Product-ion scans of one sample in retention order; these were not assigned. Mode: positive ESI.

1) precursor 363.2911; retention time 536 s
M/Z: 158.9638, 221.1188, 226.9486, 235.1266, 242.1794, 249.1611, 303.2278, 312.1485, 330.2174, 347.2612, 359.2617, 361.1530, 361.1840, 361.2690
Abund: 28, 33, 100, 71, 32, 43, 31, 32, 33, 50, 32, 36, 31, 43

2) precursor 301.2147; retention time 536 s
M/Z: 116.1151, 131.1073, 159.1351, 169.1867, 239.2303, 239.2673, 240.2360, 241.2448, 257.2464, 258.2486, 275.2542, 276.2607, 283.2415, 299.1972
Abund: 13, 16, 11, 14, 13, 15, 32, 13, 37, 100, 23, 19, 10, 12

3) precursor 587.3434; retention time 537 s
M/Z: 149.1019, 159.1125, 182.0510, 191.1697, 194.0674, 247.1325, 341.2502, 369.2559, 375.7865, 384.3697, 410.3257, 415.2795, 468.3629, 496.3619
Abund: 49, 48, 54, 50, 52, 51, 100, 52, 48, 56, 56, 64, 50, 51

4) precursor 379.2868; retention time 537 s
M/Z: 149.0930, 207.1344, 235.1647, 236.1719, 251.1576, 265.1761, 277.1760, 295.1917, 313.2061, 322.3098, 331.2142, 334.2844, 361.2701, 363.2111
Abund: 44, 24, 18, 89, 24, 33, 100, 29, 41, 24, 31, 16, 54, 19

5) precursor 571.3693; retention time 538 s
M/Z: 113.0764, 239.2337, 295.2819, 301.2099, 313.2884, 317.1846, 317.2538, 318.2469, 344.1847, 401.2235, 551.5207, 552.5166, 569.3592, 569.5320
Abund: 2, 1, 2, 2, 2, 2, 2, 2, 2, 3, 7, 3, 2, 100

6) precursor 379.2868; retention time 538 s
M/Z: 149.0927, 207.1360, 236.1720, 237.1801, 251.1604, 265.1752, 277.1760, 278.1808, 291.1856, 295.1894, 305.2057, 313.2022, 331.2157, 361.2680
Abund: 11, 8, 18, 7, 11, 11, 100, 22, 6, 9, 6, 19, 12, 25

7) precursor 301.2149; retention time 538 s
M/Z: 95.1000, 96.0906, 138.1364, 171.1235, 173.1489, 240.2364, 257.2440, 258.2489, 259.2500, 275.2572, 276.2603, 277.2594, 283.2583, 299.2783
Abund: 6, 6, 9, 6, 6, 10, 31, 100, 10, 9, 9, 11, 8, 6

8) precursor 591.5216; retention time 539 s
M/Z: 176.0614, 227.1768, 251.1570, 295.1920, 307.1541, 313.2032, 314.2029, 331.2133, 332.2149, 551.4328, 569.4207, 588.4269, 589.3986, 591.5131
Abund: 10, 11, 11, 15, 10, 64, 21, 36, 21, 35, 14, 11, 22, 100

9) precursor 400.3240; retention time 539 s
M/Z: 103.9477, 144.0871, 144.9796, 145.0971, 147.1156, 177.9944, 215.2681, 293.1854, 317.1511, 336.1864, 336.8692, 339.3249, 377.8069, 381.3499
Abund: 66, 80, 63, 100, 66, 69, 76, 66, 61, 64, 70, 70, 67, 64

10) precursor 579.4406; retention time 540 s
M/Z: 167.0034, 214.1569, 249.1735, 301.2105, 302.2099, 310.3094, 329.1475, 336.1072, 355.1723, 427.7464, 450.7754, 467.2175, 577.3537, 579.4348
Abund: 10, 12, 14, 100, 26, 12, 11, 11, 11, 12, 13, 11, 19, 66

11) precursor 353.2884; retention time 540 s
M/Z: 95.0864, 131.0890, 205.1998, 295.2820, 296.2805, 303.3030, 313.2911, 314.2917, 331.2633, 331.3003, 332.2982, 349.3070, 351.2867, 353.2865
Abund: 10, 19, 8, 23, 8, 9, 25, 19, 11, 100, 37, 9, 29, 26

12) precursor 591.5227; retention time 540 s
M/Z: 137.1416, 251.0905, 251.1598, 296.1983, 313.2036, 314.1983, 323.1805, 331.2156, 333.2124, 349.2265, 551.4334, 569.4415, 587.4769, 589.3895
Abund: 26, 39, 26, 34, 44, 34, 26, 93, 34, 47, 100, 60, 30, 40

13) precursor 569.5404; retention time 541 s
M/Z: 95.0242, 165.1616, 207.1030, 317.2511, 322.2621, 394.1826, 437.1734, 450.3653, 499.1447, 551.5215, 552.5222, 566.3941, 567.3558, 567.5161
Abund: 31, 25, 27, 56, 27, 26, 34, 38, 33, 84, 100, 32, 27, 26

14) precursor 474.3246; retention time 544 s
M/Z: 184.0656, 234.1457, 301.2220, 308.1718, 313.2541, 323.1096, 332.2682, 352.2244, 379.2823, 432.7717, 455.3568, 471.3388, 472.3370, 472.4387
Abund: 32, 54, 38, 36, 30, 32, 36, 30, 100, 32, 34, 57, 58, 32

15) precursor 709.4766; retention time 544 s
M/Z: 239.0891, 275.9369, 310.0847, 330.6738, 355.0981, 366.2715, 379.2776, 380.2747, 390.2222, 414.2424, 417.2658, 503.3056, 523.2766, 709.4672
Abund: 7, 9, 8, 7, 9, 8, 9, 8, 7, 7, 7, 8, 7, 100

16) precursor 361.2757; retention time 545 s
M/Z: 158.9629, 191.0846, 218.9107, 226.9518, 229.0950, 301.2109, 313.2046, 317.2615, 318.3188, 341.3056, 349.1891, 351.2750, 357.2690, 359.2540
Abund: 41, 12, 11, 47, 13, 19, 20, 11, 11, 14, 14, 12, 11, 100

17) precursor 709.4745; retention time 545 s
M/Z: 122.0596, 176.0694, 298.0452, 301.1747, 388.2233, 446.2111, 583.3506, 599.3030, 609.4022, 614.5129, 705.4814, 706.1867, 707.1774, 707.4734
Abund: 44, 51, 56, 48, 46, 55, 46, 45, 49, 53, 59, 100, 91, 61

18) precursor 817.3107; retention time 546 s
M/Z: 157.0605, 201.0811, 204.0811, 362.2599, 409.2422, 498.3344, 524.4152, 619.4717, 688.3054, 729.5684, 735.4324, 749.5333, 800.5963, 817.2990
Abund: 6, 6, 6, 7, 6, 6, 7, 6, 9, 6, 9, 6, 6, 100

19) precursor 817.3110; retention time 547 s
M/Z: 201.0640, 207.9921, 227.1228, 395.2112, 489.0822, 521.2018, 623.2965, 654.6396, 656.6071, 705.4174, 750.5347, 813.5081, 814.5588, 814.6102
Abund: 57, 100, 55, 73, 55, 57, 57, 57, 68, 58, 71, 66, 82, 72

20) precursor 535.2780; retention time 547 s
M/Z: 406.8295, 419.2091, 433.2004, 433.2328, 434.1971, 435.2498, 436.2546, 447.2158, 461.2285, 506.2258, 507.2755, 508.2748, 533.2648, 533.3879
Abund: 24, 36, 34, 42, 27, 100, 38, 66, 24, 28, 60, 32, 24, 33

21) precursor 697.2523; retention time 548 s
M/Z: 197.1238, 227.1227, 246.1821, 251.1438, 295.1378, 296.1477, 318.1054, 361.2675, 362.2694, 497.3096, 549.2250, 694.5331, 695.4026, 695.5295
Abund: 13, 13, 13, 19, 13, 13, 16, 100, 36, 15, 25, 14, 16, 15

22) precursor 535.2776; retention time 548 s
M/Z: 279.1329, 328.2491, 434.2258, 435.2509, 436.2520, 447.2136, 448.2213, 461.2306, 462.2323, 506.2238, 507.2733, 508.2791, 530.3567, 533.3767
Abund: 27, 21, 24, 100, 29, 90, 39, 25, 28, 49, 93, 35, 23, 36

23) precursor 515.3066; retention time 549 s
M/Z: 100.0462, 121.0632, 181.0453, 211.0343, 234.0620, 240.1455, 304.2100, 315.1185, 379.9417, 401.0769, 453.8106, 457.3220, 512.3666, 512.4821
Abund: 58, 100, 61, 65, 62, 57, 58, 90, 58, 66, 66, 58, 62, 77

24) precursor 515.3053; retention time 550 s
M/Z: 151.0795, 211.0373, 212.1404, 229.1219, 284.9323, 299.0389, 359.2127, 363.7765, 376.9449, 406.2396, 429.2176, 453.3529, 471.2837, 513.4356
Abund: 49, 56, 63, 100, 49, 54, 63, 58, 52, 50, 52, 51, 57, 52

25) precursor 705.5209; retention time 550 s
M/Z: 103.0770, 157.1003, 175.1435, 183.0757, 203.1806, 251.1885, 361.2713, 362.2803, 371.2896, 431.9434, 617.4962, 701.4973, 703.4247, 703.4839
Abund: 43, 41, 42, 40, 44, 40, 100, 62, 42, 39, 52, 50, 42, 47

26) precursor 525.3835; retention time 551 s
M/Z: 109.1016, 139.0573, 233.0613, 284.3111, 315.2048, 379.0578, 381.7558, 419.3618, 467.2468, 475.7751, 503.9571, 522.5928, 523.3581, 523.5994
Abund: 15, 19, 19, 16, 15, 17, 15, 16, 15, 15, 16, 100, 49, 59

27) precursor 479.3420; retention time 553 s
M/Z: 140.1365, 161.1347, 223.9690, 235.1441, 243.0906, 275.2060, 307.1816, 406.3795, 439.1317, 447.7209, 463.3389, 476.3260, 477.2980, 477.3263
Abund: 36, 37, 43, 44, 49, 40, 53, 40, 100, 38, 43, 39, 59, 37

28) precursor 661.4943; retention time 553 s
M/Z: 111.1169, 194.0478, 203.0669, 239.0608, 265.0880, 278.2057, 340.3521, 361.2620, 433.2718, 489.4734, 566.3422, 659.1423, 659.2254, 659.4544
Abund: 60, 75, 56, 66, 57, 76, 70, 100, 58, 63, 61, 65, 81, 81

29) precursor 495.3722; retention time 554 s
M/Z: 168.0828, 175.1433, 226.9504, 228.0594, 282.1870, 288.9209, 307.2200, 311.2942, 328.6853, 331.2088, 396.3472, 453.2788, 463.2676, 472.4115
Abund: 36, 31, 100, 40, 36, 47, 32, 44, 38, 32, 38, 38, 35, 44

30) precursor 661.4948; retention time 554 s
M/Z: 95.0883, 106.0729, 216.0864, 226.9935, 247.8775, 303.1380, 356.2570, 361.2748, 379.2628, 511.6079, 535.2583, 556.8850, 574.3850, 597.4066
Abund: 70, 64, 69, 65, 60, 62, 61, 60, 82, 68, 60, 66, 62, 100

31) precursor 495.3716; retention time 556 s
M/Z: 181.0399, 194.1339, 198.0690, 200.0935, 226.9501, 356.8968, 357.7427, 362.9196, 381.2942, 429.3245, 453.3250, 476.4393, 493.3289, 495.3643
Abund: 5, 5, 5, 8, 7, 6, 5, 8, 7, 7, 7, 5, 11, 100

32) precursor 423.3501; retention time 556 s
M/Z: 131.0161, 147.1211, 168.1010, 251.9839, 268.2083, 286.1126, 331.2597, 336.0442, 353.1534, 369.2519, 371.3738, 379.7903, 421.3058, 421.3734
Abund: 59, 64, 49, 56, 59, 51, 53, 63, 52, 65, 51, 52, 100, 56

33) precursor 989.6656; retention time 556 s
M/Z: 82.0361, 174.0309, 226.9504, 347.1237, 351.1850, 429.1843, 464.2371, 482.4535, 485.4353, 516.1744, 702.8818, 840.3524, 986.6278, 987.5454
Abund: 63, 64, 100, 67, 69, 69, 66, 79, 72, 63, 78, 76, 84, 64

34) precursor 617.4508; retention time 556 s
M/Z: 148.0732, 291.1829, 299.2177, 308.0711, 347.1719, 347.2154, 351.2484, 459.3862, 470.1563, 548.3436, 584.8643, 614.3641, 615.4133, 617.4543
Abund: 7, 8, 5, 6, 6, 9, 10, 5, 5, 6, 6, 8, 7, 100

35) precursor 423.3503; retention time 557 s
M/Z: 155.0168, 192.0983, 215.1340, 216.9273, 263.2090, 280.0616, 365.2396, 404.2244, 405.8026, 408.3749, 421.2471, 421.2956, 421.7620, 423.3455
Abund: 4, 4, 3, 4, 4, 4, 4, 4, 4, 5, 5, 9, 4, 100

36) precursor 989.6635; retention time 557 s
M/Z: 161.0971, 201.0500, 360.2245, 371.2608, 385.1546, 444.1531, 515.2212, 521.3065, 639.2844, 749.3969, 854.8223, 906.9431, 986.6238, 987.6191
Abund: 82, 86, 79, 95, 81, 79, 82, 82, 88, 100, 84, 88, 100, 88

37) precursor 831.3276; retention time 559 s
M/Z: 226.9629, 254.1628, 373.1088, 396.2966, 420.2268, 468.1826, 502.3476, 526.3909, 663.8453, 716.3290, 827.3691, 829.5432, 829.5933, 831.3160
Abund: 1, 1, 1, 1, 1, 1, 1, 1, 1, 1, 1, 1, 1, 100

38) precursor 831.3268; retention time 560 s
M/Z: 251.1478, 302.6780, 451.1694, 522.2936, 559.3926, 645.5071, 664.3275, 788.8865, 804.8656, 827.3451, 827.9258, 828.3531, 829.2932, 829.4659
Abund: 66, 62, 100, 74, 64, 76, 71, 65, 69, 71, 65, 94, 66, 72

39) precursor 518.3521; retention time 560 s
M/Z: 148.0370, 190.0423, 221.0645, 250.0670, 253.0532, 255.1411, 256.0480, 276.0820, 277.0955, 439.3302, 445.2826, 500.3301, 516.2975, 518.3444
Abund: 8, 12, 13, 8, 8, 6, 5, 25, 11, 6, 6, 11, 6, 100

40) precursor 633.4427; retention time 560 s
M/Z: 158.9621, 173.0088, 175.1022, 226.9519, 263.0962, 291.1911, 308.1145, 335.6618, 362.9234, 491.2685, 531.3273, 532.3332, 630.3446, 631.4514
Abund: 30, 31, 36, 30, 28, 79, 30, 37, 69, 34, 100, 38, 30, 40

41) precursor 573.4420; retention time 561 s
M/Z: 135.0521, 182.1856, 242.0992, 373.2545, 509.2574, 524.3348, 531.1554, 534.2333, 540.1889, 558.3904, 570.4951, 571.3577, 571.5431, 573.4343
Abund: 4, 4, 5, 4, 4, 11, 4, 5, 5, 4, 4, 7, 4, 100

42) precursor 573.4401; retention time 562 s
M/Z: 152.0524, 197.0765, 212.1319, 242.1053, 300.9835, 392.3284, 468.6994, 483.3421, 487.3806, 506.1582, 506.3463, 525.3774, 570.8569, 573.4330
Abund: 6, 5, 6, 6, 7, 6, 6, 6, 7, 6, 6, 7, 8, 100

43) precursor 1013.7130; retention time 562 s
M/Z: 253.0565, 276.0811, 281.1754, 324.1322, 368.3351, 392.2219, 441.3474, 500.3340, 501.3381, 518.3412, 519.3454, 519.4053, 520.3411, 604.2198
Abund: 14, 23, 9, 11, 10, 9, 10, 11, 17, 100, 36, 11, 13, 9

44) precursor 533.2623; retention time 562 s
M/Z: 188.0510, 189.0951, 190.0734, 323.1846, 365.2740, 393.2606, 446.2532, 462.2618, 474.2372, 476.2375, 506.2605, 530.4124, 531.2837, 531.3358
Abund: 40, 42, 42, 41, 53, 48, 42, 100, 47, 59, 42, 77, 47, 61

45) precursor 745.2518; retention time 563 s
M/Z: 109.0746, 123.0798, 136.0808, 219.1019, 251.1632, 408.1192, 411.0880, 428.2531, 505.1552, 511.3430, 709.3970, 741.4752, 743.5044, 745.2407
Abund: 2, 2, 3, 2, 2, 2, 2, 2, 2, 2, 2, 2, 2, 100

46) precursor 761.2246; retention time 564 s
M/Z: 149.0947, 184.0677, 279.2460, 371.2551, 377.1807, 389.2786, 458.2992, 471.0935, 493.3214, 514.2772, 628.4102, 672.3464, 686.4210, 738.0002
Abund: 78, 80, 78, 80, 85, 93, 100, 93, 78, 98, 82, 84, 78, 85

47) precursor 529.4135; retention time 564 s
M/Z: 201.0471, 231.0965, 277.1612, 303.1418, 373.1520, 384.1082, 393.2668, 393.7603, 443.3060, 453.9973, 462.3176, 509.3735, 526.5500, 527.4365
Abund: 65, 65, 62, 71, 62, 65, 72, 65, 69, 82, 63, 69, 76, 100

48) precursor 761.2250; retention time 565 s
M/Z: 124.9015, 226.9552, 257.1218, 284.2773, 309.0928, 313.2780, 359.2689, 420.2667, 429.3244, 575.5355, 576.5289, 603.4655, 728.4870, 761.2169
Abund: 6, 7, 6, 7, 6, 7, 8, 7, 7, 12, 7, 9, 7, 100

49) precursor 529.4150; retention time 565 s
M/Z: 126.0921, 193.0817, 205.1199, 292.9059, 293.1069, 364.8361, 367.2847, 401.3558, 461.2650, 500.3483, 512.8289, 521.7012, 526.4473, 526.5097
Abund: 73, 69, 80, 75, 86, 71, 83, 86, 71, 75, 81, 100, 86, 75

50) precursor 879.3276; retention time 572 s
M/Z: 100.1139, 226.9458, 227.9483, 287.1337, 296.1374, 367.7428, 423.1485, 500.2284, 563.2019, 612.4269, 797.5178, 836.4337, 867.5490, 876.3984
Abund: 43, 100, 48, 51, 50, 45, 53, 43, 64, 48, 46, 44, 50, 80

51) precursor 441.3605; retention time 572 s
M/Z: 131.0822, 161.1071, 213.1068, 223.1448, 242.8147, 261.1205, 267.1663, 362.3428, 373.2695, 402.3854, 418.8482, 439.2943, 439.3837, 441.3543
Abund: 5, 6, 5, 5, 6, 5, 5, 5, 8, 6, 6, 5, 6, 100

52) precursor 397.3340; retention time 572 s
M/Z: 125.0951, 192.9958, 274.1671, 275.1072, 285.2649, 298.2259, 327.2221, 329.2415, 339.3287, 341.2122, 356.2799, 383.3348, 395.3134, 395.3625
Abund: 50, 48, 46, 48, 50, 43, 41, 43, 53, 49, 44, 100, 41, 81

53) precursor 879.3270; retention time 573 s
M/Z: 216.9184, 255.1026, 289.1034, 320.0075, 354.3028, 417.8106, 430.9098, 499.2763, 523.3578, 619.7882, 744.0251, 875.3400, 875.5994, 876.6196
Abund: 51, 52, 48, 51, 48, 49, 50, 54, 64, 56, 49, 50, 100, 55

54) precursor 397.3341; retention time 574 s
M/Z: 109.0995, 136.9366, 184.0761, 217.1940, 269.1186, 316.6552, 325.1839, 338.2920, 353.2914, 354.2813, 365.3345, 367.2582, 394.3418, 397.3283
Abund: 7, 8, 6, 6, 8, 7, 6, 8, 7, 15, 7, 8, 6, 100

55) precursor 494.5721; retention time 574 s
M/Z: 123.0820, 182.1155, 193.0816, 225.1354, 226.9472, 242.2805, 270.3003, 288.9205, 330.7022, 370.1131, 447.2289, 462.2961, 479.3722, 480.3357
Abund: 36, 33, 32, 36, 75, 38, 38, 100, 41, 37, 30, 31, 31, 37

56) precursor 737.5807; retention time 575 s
M/Z: 168.0676, 181.1525, 208.1012, 223.0884, 226.9485, 328.2290, 479.6817, 483.3636, 620.6063, 734.5466, 735.3799, 735.4601, 735.4808, 737.5710
Abund: 6, 6, 6, 5, 8, 6, 6, 5, 5, 6, 7, 7, 11, 100

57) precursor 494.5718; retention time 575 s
M/Z: 166.0491, 226.9465, 242.2941, 288.9247, 353.2921, 356.9040, 385.2352, 428.3727, 441.4014, 449.6524, 467.1060, 482.1085, 486.8048, 491.4465
Abund: 46, 50, 50, 100, 51, 41, 55, 52, 41, 51, 48, 45, 53, 49

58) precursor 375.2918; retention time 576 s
M/Z: 160.1310, 177.1697, 193.1508, 235.1322, 259.1624, 289.9163, 304.2414, 305.1516, 310.9962, 313.2044, 331.2563, 339.3142
Abund: 100, 74, 76, 72, 92, 80, 74, 80, 94, 92, 82, 76

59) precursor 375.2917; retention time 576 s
M/Z: 68.0278, 165.1132, 184.0815, 226.9618, 247.1262, 258.9284, 295.0595, 304.9777, 320.1179, 331.2562, 340.2570, 365.3040, 370.2904, 373.2676
Abund: 66, 52, 73, 58, 66, 57, 60, 52, 53, 63, 52, 52, 65, 100

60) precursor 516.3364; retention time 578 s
M/Z: 162.0141, 188.0284, 206.0391, 219.0471, 240.0406, 274.0660, 275.0675, 333.2736, 377.1533, 390.2686, 409.3744, 477.3258, 498.3126, 499.3249
Abund: 26, 42, 31, 67, 15, 100, 32, 24, 16, 15, 15, 17, 31, 18

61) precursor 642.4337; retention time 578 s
M/Z: 137.0041, 138.0544, 161.0641, 226.9532, 293.1411, 361.1237, 373.2902, 437.1834, 543.2082, 630.9520, 639.4516, 640.4301, 640.4739, 642.4243
Abund: 15, 13, 13, 16, 10, 10, 10, 9, 11, 10, 12, 21, 14, 100

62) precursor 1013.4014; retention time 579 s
M/Z: 208.0668, 219.0461, 281.2253, 426.2498, 473.3082, 516.3288, 517.3400, 521.3292, 602.4448, 628.8792, 789.7805, 904.9960, 1010.4329, 1010.5468
Abund: 25, 27, 23, 24, 24, 100, 51, 23, 24, 23, 24, 25, 32, 31

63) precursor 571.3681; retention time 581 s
M/Z: 143.1023, 228.0226, 251.1597, 401.2342, 511.8071, 522.3192, 523.3164, 524.3239, 568.3384, 568.5626, 569.3503, 569.4275, 569.5273, 571.3608
Abund: 2, 3, 4, 3, 3, 12, 4, 5, 3, 3, 4, 3, 2, 100

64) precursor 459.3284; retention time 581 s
M/Z: 121.0964, 131.0801, 166.0431, 168.0636, 184.8882, 248.0598, 371.1672, 387.3101, 391.2764, 423.3783, 427.3520, 428.2329, 457.3073, 457.8012
Abund: 78, 76, 76, 76, 75, 85, 100, 82, 75, 75, 84, 76, 80, 84

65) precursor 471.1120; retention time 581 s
M/Z: 116.0526, 153.0087, 172.1139, 174.1085, 179.0638, 230.1808, 231.1875, 235.2056, 275.2330, 284.3147, 286.0303, 389.1925, 425.3177, 469.3622
Abund: 39, 21, 100, 28, 23, 19, 20, 20, 19, 28, 21, 19, 21, 25

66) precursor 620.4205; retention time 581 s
M/Z: 209.1162, 214.0931, 291.8888, 311.2878, 358.2629, 385.3774, 397.3749, 413.1976, 536.9830, 583.4324, 617.4338, 618.3553, 618.4251, 618.4763
Abund: 73, 78, 69, 62, 67, 77, 66, 70, 73, 73, 77, 64, 81, 100

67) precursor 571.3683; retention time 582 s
M/Z: 183.1700, 189.1223, 251.1589, 252.1686, 401.2379, 413.6871, 423.2266, 498.7563, 522.3143, 523.3172, 524.3276, 568.4969, 569.5259, 571.3602
Abund: 2, 2, 3, 2, 3, 2, 2, 2, 16, 3, 3, 3, 2, 100

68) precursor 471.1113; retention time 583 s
M/Z: 109.0996, 114.0398, 116.0509, 128.1408, 172.1137, 242.0770, 260.8441, 268.8478, 286.0399, 288.0320, 316.0429, 392.2691, 395.1573, 469.3223
Abund: 18, 21, 100, 18, 94, 19, 22, 19, 34, 29, 20, 22, 23, 18

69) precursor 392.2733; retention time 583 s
M/Z: 121.1115, 159.1176, 179.0344, 185.1255, 231.2025, 235.1658, 255.2033, 340.7089, 341.1499, 345.2206, 348.9138, 354.2818, 390.2577, 392.2682
Abund: 8, 7, 8, 7, 6, 8, 7, 8, 8, 7, 10, 11, 10, 100

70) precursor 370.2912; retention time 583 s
M/Z: 100.0722, 219.0136, 275.0645, 288.2481, 293.2879, 301.1871, 331.2491, 334.2990, 350.2541, 352.3687, 359.2731, 368.3692, 368.4238
Abund: 17, 17, 16, 16, 15, 33, 15, 15, 17, 18, 20, 17, 100

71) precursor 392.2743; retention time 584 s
M/Z: 123.1151, 233.1464, 295.2408, 317.2364, 331.2574, 337.3737, 350.2668, 353.2939, 359.2723, 368.2816, 369.2803, 378.8640, 390.2646, 392.2689
Abund: 9, 9, 11, 9, 11, 11, 10, 9, 17, 10, 15, 9, 11, 100

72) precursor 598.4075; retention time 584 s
M/Z: 144.0704, 146.0626, 160.0705, 161.0566, 185.1362, 207.1003, 270.2823, 273.2155, 430.9181, 457.7625, 465.2666, 563.8540, 573.3843, 595.4383
Abund: 87, 78, 85, 85, 96, 80, 100, 98, 81, 87, 85, 85, 93, 91

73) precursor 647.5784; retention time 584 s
M/Z: 204.1975, 260.1405, 272.0423, 277.1777, 486.2559, 544.1414, 549.2278, 586.2187, 595.1873, 627.2083, 643.9020, 644.2335, 645.2201, 645.4818
Abund: 42, 50, 40, 42, 50, 44, 39, 50, 70, 46, 41, 73, 100, 71

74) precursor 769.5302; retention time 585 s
M/Z: 157.0330, 158.9651, 226.9491, 243.2026, 276.2374, 313.2712, 430.9124, 438.4414, 447.3129, 498.8992, 561.4179, 636.4767, 654.4988, 765.4875
Abund: 29, 57, 36, 29, 31, 40, 30, 33, 33, 100, 37, 33, 33, 41

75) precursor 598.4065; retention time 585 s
M/Z: 133.0808, 145.1066, 226.9494, 288.1786, 333.3130, 430.9230, 447.1861, 554.2530, 578.5792, 579.4716, 595.4323, 596.3102, 596.3624, 596.4183
Abund: 43, 56, 85, 63, 48, 48, 44, 46, 57, 47, 59, 53, 96, 100

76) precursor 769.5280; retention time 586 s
M/Z: 111.0267, 191.1887, 226.9502, 234.2871, 362.9185, 430.9219, 566.8889, 613.5597, 637.4806, 646.3076, 690.5197, 756.5673, 765.5029, 769.5185
Abund: 7, 7, 18, 7, 8, 10, 8, 6, 7, 7, 9, 7, 8, 100

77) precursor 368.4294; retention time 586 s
M/Z: 100.0780, 129.0686, 147.1131, 173.1287, 175.1447, 195.2056, 267.7128, 285.0764, 302.2168, 313.1722, 320.2635, 321.2331, 359.2687, 361.7743
Abund: 84, 82, 76, 96, 85, 84, 76, 100, 71, 76, 82, 80, 75, 96

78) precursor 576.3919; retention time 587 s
M/Z: 74.0351, 123.0796, 220.0868, 229.0704, 230.0626, 235.1654, 292.2080, 364.1748, 401.3198, 565.4000, 573.3745, 573.4478, 574.3900, 574.4471
Abund: 48, 47, 53, 50, 57, 64, 49, 58, 52, 47, 56, 100, 74, 66

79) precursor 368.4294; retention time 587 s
M/Z: 95.1213, 133.0974, 145.1016, 155.1206, 175.0722, 194.9749, 201.1569, 228.1435, 245.2210, 247.2369, 301.1765, 325.2159, 348.3261, 352.3533
Abund: 75, 63, 78, 76, 51, 53, 54, 50, 61, 50, 50, 68, 100, 88

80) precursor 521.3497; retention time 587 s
M/Z: 176.0797, 184.8815, 221.1156, 272.3310, 313.2709, 373.0978, 483.0523, 504.3810, 518.3605, 518.4041, 518.4629, 518.5690, 518.8229, 521.3430
Abund: 8, 7, 7, 7, 7, 6, 8, 6, 11, 7, 8, 6, 8, 100

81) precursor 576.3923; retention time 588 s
M/Z: 135.0519, 211.2080, 226.9498, 251.1539, 297.0906, 327.2260, 337.2569, 393.2157, 442.8607, 506.9105, 573.3840, 574.4020, 574.4800, 576.3842
Abund: 2, 3, 3, 3, 3, 3, 2, 2, 6, 2, 3, 3, 3, 100

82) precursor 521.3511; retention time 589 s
M/Z: 123.1152, 192.1093, 320.8663, 332.2896, 338.7059, 346.2050, 366.7627, 387.2746, 465.3055, 490.3112, 518.3803, 518.8173, 519.3312, 519.4054
Abund: 66, 55, 48, 43, 45, 46, 59, 45, 48, 45, 100, 61, 73, 94

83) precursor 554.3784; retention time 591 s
M/Z: 221.1393, 277.1448, 354.8990, 478.2488, 513.3391, 543.3694, 543.8858, 551.3583, 551.4171, 551.5935, 551.9007, 552.3920, 552.4919, 554.3715
Abund: 2, 2, 2, 2, 2, 3, 2, 4, 3, 2, 2, 3, 2, 100

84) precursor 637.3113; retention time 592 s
M/Z: 158.9602, 226.9493, 422.2509, 459.2206, 485.2282, 559.2687, 560.2753, 619.2958, 620.2927, 634.1582, 634.4468, 635.1444, 635.2649, 637.3046
Abund: 24, 12, 12, 11, 11, 53, 21, 21, 10, 15, 11, 17, 9, 100

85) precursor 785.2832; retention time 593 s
M/Z: 158.9668, 226.9460, 251.1431, 296.1270, 385.1033, 412.1619, 578.8731, 763.2982, 764.2925, 771.5282, 781.3158, 782.5584, 782.6028, 783.4844
Abund: 38, 55, 74, 46, 54, 46, 43, 100, 69, 51, 45, 52, 53, 47

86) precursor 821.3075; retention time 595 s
M/Z: 255.0986, 295.1270, 494.5550, 536.2857, 719.3188, 763.2759, 764.2968, 785.2696, 786.2748, 787.2750, 788.2876, 803.2751, 804.2851, 821.2978
Abund: 11, 8, 7, 5, 6, 5, 5, 100, 41, 12, 9, 20, 6, 35

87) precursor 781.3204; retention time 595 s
M/Z: 135.0781, 211.1101, 251.1418, 252.1450, 255.0995, 256.1015, 295.1300, 296.1328, 505.2359, 719.2954, 763.2861, 764.2891, 765.2967, 781.3104
Abund: 72, 20, 93, 17, 76, 34, 79, 25, 29, 19, 100, 51, 24, 51

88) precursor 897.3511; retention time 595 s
M/Z: 135.0833, 201.0835, 204.0836, 296.1338, 595.7987, 782.3162, 785.2695, 786.2696, 787.2782, 803.2883, 806.2894, 821.2867, 822.2889, 895.5225
Abund: 18, 9, 9, 10, 10, 16, 100, 62, 31, 22, 11, 53, 28, 22

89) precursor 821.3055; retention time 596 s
M/Z: 111.1149, 135.0798, 251.1477, 418.0379, 438.7789, 447.2328, 503.8451, 781.3055, 785.2704, 786.2736, 787.2795, 788.2770, 803.2764, 804.2857
Abund: 6, 8, 11, 6, 7, 6, 7, 8, 100, 68, 14, 11, 24, 7

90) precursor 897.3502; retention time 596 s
M/Z: 136.1086, 368.2276, 522.2562, 781.3242, 782.3106, 784.8762, 785.2669, 786.2736, 787.2759, 803.2900, 804.2911, 821.2138, 821.2911, 822.3051
Abund: 16, 11, 11, 18, 17, 11, 100, 66, 30, 24, 24, 17, 34, 12

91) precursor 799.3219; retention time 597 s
M/Z: 135.0835, 136.0901, 161.0641, 239.0764, 251.1426, 255.0997, 295.1329, 451.8960, 505.2369, 751.4485, 763.2997, 764.2871, 782.3014, 785.2739
Abund: 35, 21, 22, 22, 38, 24, 78, 20, 32, 22, 34, 23, 25, 100

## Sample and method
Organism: Cyanobacteria
MS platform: maXis
Preparation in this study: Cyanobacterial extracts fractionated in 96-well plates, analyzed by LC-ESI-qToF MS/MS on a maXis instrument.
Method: LC-ESI-qToF MS/MS, maXis
Study: Cyanobacteria
